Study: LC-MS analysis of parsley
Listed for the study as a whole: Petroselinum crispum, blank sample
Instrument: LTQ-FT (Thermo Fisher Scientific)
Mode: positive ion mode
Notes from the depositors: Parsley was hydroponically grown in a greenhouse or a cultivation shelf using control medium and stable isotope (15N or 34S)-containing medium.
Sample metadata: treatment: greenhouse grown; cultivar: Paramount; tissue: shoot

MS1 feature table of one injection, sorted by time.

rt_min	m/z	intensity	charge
9.23	650.0323	2.8e4	-
9.35	197.0405	4.7e4	-
9.35	613.9085	4.4e4	-
9.35	480.4553	4.4e4	-
9.35	1105.0018	3.0e4	-
9.41	267.0128	5.0e4	-
9.41	239.9659	2.8e4	-
9.45	526.2446	3.9e4	-
9.45	650.0641	3.6e4	-
9.48	650.0510	9.6e4	-
9.48	480.4747	7.5e4	-
9.48	613.9379	7.3e4	-
9.48	736.7162	6.6e4	-
9.48	442.0394	5.0e4	-
9.48	850.0533	4.8e4	-
9.48	356.4833	4.0e4	-
9.48	334.8779	3.6e4	-
9.48	1004.5993	3.4e4	-
9.48	425.0356	3.2e4	-
9.51	526.2265	8.6e4	-
9.51	552.5420	5.5e4	-
9.51	442.0334	3.7e4	-
9.51	208.0390	3.5e4	-
9.51	409.2922	3.2e4	-
9.54	192.0610	4.9e4	-
9.58	581.5914	1.3e5	-
9.58	526.2040	1.3e5	-
9.58	197.0400	8.6e4	-
9.58	690.6353	7.0e4	-
9.58	151.0347	6.3e4	-
9.58	381.0467	4.6e4	-
9.58	283.0257	4.0e4	-
9.58	208.0383	4.0e4	-
9.58	282.9904	3.4e4	-
9.61	234.9607	3.4e4	-
9.61	169.0452	2.8e4	-
9.64	425.9515	4.1e4	-
9.67	241.9995	1.4e5	1
9.67	480.4569	1.3e5	-
9.67	613.9128	1.2e5	-
